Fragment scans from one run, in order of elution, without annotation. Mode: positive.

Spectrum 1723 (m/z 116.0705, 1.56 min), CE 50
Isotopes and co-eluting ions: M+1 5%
70.0650 100
116.0705 21

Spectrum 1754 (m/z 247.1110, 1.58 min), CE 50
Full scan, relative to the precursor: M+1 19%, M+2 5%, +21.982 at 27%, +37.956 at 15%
52.9203 26
70.0652 100
92.1206 33
113.1214 31
183.1131 62

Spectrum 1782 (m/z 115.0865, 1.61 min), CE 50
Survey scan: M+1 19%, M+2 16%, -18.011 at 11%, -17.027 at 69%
42.2423 4
42.4566 4
65.5222 4
70.0650 100
71.7294 4
97.1744 4
115.0866 9

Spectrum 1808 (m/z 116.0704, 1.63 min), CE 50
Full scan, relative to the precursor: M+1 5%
70.0650 100
116.0705 22

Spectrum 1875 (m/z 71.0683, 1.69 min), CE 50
54.0662 6
71.0683 100

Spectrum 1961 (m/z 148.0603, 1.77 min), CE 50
56.0495 49
84.0443 100
85.0839 41
112.0341 37

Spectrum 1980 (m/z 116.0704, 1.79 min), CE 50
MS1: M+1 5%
70.0650 100
116.0705 21

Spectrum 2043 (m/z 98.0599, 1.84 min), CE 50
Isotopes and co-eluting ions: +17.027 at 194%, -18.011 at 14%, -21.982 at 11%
70.0651 100
98.0604 21

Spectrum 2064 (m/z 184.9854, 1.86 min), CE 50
63.2040 65
65.0911 75
72.0807 96
78.2579 75
86.0965 100
123.2209 76
171.6407 77

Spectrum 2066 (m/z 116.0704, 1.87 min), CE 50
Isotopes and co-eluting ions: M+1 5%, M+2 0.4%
70.0650 100
116.0705 23

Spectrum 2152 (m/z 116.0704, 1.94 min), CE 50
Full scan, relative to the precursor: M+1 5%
70.0650 100
116.0705 22

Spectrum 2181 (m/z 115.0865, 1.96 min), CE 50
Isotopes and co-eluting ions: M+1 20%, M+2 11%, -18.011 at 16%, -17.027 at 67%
40.0356 4
43.9373 4
70.0650 100
115.0871 8

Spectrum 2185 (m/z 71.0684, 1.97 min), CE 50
42.4005 7
71.0682 100

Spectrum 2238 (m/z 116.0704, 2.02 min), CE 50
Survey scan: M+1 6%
70.0650 100
116.0705 22

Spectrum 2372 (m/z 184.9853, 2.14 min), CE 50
42.3456 67
72.0806 100
91.9550 69
103.7031 71

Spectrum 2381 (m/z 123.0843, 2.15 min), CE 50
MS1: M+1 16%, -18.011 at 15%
57.0529 49
57.9391 45
58.0368 61
105.0740 100

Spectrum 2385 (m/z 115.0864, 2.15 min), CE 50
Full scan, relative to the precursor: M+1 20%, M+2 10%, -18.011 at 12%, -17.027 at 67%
50.4573 4
60.6832 5
70.0650 100
74.6709 4
78.5204 4
78.7315 5
91.8263 5
97.0767 4
115.0869 7

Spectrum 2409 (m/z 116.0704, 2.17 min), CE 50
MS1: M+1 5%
70.0650 100
116.0705 22

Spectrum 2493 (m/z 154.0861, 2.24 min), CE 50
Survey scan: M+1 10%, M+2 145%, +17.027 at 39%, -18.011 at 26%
41.2906 43
44.7767 39
45.4273 40
121.4236 44
125.5218 41
135.6225 40
154.0863 100

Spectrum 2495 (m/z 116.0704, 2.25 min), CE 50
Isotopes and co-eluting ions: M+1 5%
70.0650 100
116.0705 22

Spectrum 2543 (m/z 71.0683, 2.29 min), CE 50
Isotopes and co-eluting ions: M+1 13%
44.2091 6
71.0683 100

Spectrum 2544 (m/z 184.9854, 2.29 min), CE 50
61.6142 100
89.7271 76
91.4866 71
93.8419 77
156.1508 89

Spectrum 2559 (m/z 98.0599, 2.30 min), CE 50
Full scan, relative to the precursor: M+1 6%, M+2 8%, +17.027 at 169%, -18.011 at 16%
70.0650 100
98.0601 27

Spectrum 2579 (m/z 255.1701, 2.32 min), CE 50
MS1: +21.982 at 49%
86.0966 74
99.8944 50
107.0174 51
159.7459 51
171.7486 68
228.4304 100

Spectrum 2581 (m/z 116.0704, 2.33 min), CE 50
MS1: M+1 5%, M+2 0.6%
70.0650 100
116.0705 22

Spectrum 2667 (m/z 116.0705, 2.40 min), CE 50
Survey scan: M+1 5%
70.0650 100
116.0705 21

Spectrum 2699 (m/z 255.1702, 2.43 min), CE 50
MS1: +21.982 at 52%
70.0652 100
86.0967 82
103.1185 75
178.7963 68

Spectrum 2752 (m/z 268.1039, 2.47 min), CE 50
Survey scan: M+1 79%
68.4768 19
70.1474 21
89.1999 21
91.5393 20
103.0770 23
136.0616 100
154.4412 21
184.3476 23
228.4126 70

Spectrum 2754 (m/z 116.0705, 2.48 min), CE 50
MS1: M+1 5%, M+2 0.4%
70.0650 100
116.0705 21

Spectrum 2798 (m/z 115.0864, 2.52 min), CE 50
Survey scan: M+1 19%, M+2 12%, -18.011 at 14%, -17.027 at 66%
43.0538 3
70.0650 100
94.8644 4

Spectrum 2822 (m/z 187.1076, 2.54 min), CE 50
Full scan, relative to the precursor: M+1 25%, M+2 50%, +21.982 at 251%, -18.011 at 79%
47.5321 35
53.5022 29
63.6600 34
64.6286 34
69.2440 39
70.0651 100
75.3431 38
115.5236 35
146.8129 35
156.6348 33
163.3856 41

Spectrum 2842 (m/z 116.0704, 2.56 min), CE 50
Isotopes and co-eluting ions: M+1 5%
70.0650 100
116.0705 22

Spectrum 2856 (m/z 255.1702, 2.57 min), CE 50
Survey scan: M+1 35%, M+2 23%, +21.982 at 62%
64.1175 12
70.0652 14
86.0963 18
118.9144 9
139.7172 10
171.7766 11
226.6342 12
228.4027 100
228.4358 72

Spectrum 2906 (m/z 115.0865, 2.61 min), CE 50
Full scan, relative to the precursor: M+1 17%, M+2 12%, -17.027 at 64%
51.0933 4
70.0650 100
106.6785 4
115.0869 10

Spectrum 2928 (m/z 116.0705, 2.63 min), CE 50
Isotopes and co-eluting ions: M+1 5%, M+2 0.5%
70.0650 100
116.0706 21

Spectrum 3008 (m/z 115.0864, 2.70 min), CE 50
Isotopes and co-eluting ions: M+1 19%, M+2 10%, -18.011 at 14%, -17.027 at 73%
44.2632 4
46.3475 4
57.1750 4
70.0650 100
89.6414 4
95.0523 5
115.0865 9

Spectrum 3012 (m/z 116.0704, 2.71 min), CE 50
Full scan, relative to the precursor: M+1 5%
70.0650 100
116.0705 22

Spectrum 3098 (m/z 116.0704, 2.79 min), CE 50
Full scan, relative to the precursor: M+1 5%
70.0651 100
116.0706 20

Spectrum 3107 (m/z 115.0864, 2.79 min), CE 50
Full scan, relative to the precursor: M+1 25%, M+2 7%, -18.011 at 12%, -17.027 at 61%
40.9319 4
62.5223 4
70.0651 100
71.6006 4
71.6055 4
74.6315 4
115.0864 6

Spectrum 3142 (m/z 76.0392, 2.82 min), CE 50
42.2092 67
43.0552 79
59.0675 100
62.2511 75
63.3732 69
76.0394 90

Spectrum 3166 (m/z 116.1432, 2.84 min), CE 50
70.0650 100

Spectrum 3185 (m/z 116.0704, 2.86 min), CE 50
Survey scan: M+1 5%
70.0650 100
116.0705 21

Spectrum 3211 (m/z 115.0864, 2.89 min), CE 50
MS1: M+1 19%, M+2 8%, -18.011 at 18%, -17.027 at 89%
67.0332 4
68.0839 4
70.0651 100
87.8850 4
115.0864 8

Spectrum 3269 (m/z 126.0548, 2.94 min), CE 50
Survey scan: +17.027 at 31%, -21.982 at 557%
70.0651 38
118.0726 18
126.0549 100

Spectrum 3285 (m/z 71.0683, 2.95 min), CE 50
59.7979 6
71.0683 100

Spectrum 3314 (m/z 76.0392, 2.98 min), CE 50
59.0834 75
60.2439 79
76.0395 100

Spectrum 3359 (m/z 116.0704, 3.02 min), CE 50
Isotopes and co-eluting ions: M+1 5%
70.0650 100
116.0705 19

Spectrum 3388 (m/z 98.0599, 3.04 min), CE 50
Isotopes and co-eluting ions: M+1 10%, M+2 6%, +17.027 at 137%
70.0652 100
98.0603 22

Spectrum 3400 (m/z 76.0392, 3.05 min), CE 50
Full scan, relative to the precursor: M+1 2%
43.5016 78
59.0677 89
60.2051 76
76.0391 100

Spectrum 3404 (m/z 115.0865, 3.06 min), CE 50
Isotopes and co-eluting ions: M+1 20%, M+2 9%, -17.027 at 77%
41.9103 4
70.0651 100
81.9928 5
115.0867 8

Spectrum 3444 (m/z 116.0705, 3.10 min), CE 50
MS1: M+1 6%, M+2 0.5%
70.0651 100
116.0706 21

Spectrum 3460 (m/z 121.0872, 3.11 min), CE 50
56.0493 17
62.9369 12
74.0786 49
94.0740 16
104.0576 50
121.0843 100

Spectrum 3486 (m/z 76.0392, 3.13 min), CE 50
52.9152 31
54.9877 33
59.0676 43
69.1359 30
76.0393 100

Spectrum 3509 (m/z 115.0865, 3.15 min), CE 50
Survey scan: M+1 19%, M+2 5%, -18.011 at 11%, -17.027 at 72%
70.0651 100
74.0514 5
97.9462 4
115.0861 8

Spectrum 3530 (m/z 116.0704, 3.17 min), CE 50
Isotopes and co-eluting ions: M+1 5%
70.0651 100
116.0705 20

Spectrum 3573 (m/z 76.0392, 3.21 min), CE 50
54.1952 48
60.8833 48
76.0393 100

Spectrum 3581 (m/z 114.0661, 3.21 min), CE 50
44.0494 100
68.0495 24
69.0699 16
87.0296 12
114.0664 78

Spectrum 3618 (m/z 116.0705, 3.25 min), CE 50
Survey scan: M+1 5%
70.0651 100
116.0705 20

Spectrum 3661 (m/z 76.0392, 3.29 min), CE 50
59.0676 62
69.9805 49
72.7075 45
76.0394 100

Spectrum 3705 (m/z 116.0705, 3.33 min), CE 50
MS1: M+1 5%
70.0650 100
116.0705 19

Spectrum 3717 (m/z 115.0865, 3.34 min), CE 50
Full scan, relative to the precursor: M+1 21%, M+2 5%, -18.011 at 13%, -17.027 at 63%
61.9017 3
69.7358 4
70.0650 100
93.1833 4
93.1921 4

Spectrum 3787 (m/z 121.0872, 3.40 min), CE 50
59.0714 13
74.0786 46
103.0548 20
104.0578 48
121.0839 100

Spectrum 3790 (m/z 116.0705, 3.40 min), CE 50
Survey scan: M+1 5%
70.0650 100
116.0705 22

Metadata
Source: Escherichia coli
Acquired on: Thermo Orbitrap Exploris 240
Sample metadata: material: culture supernatant; time: 4 h; dose: 4x MIC; strain: clinical isolate
Data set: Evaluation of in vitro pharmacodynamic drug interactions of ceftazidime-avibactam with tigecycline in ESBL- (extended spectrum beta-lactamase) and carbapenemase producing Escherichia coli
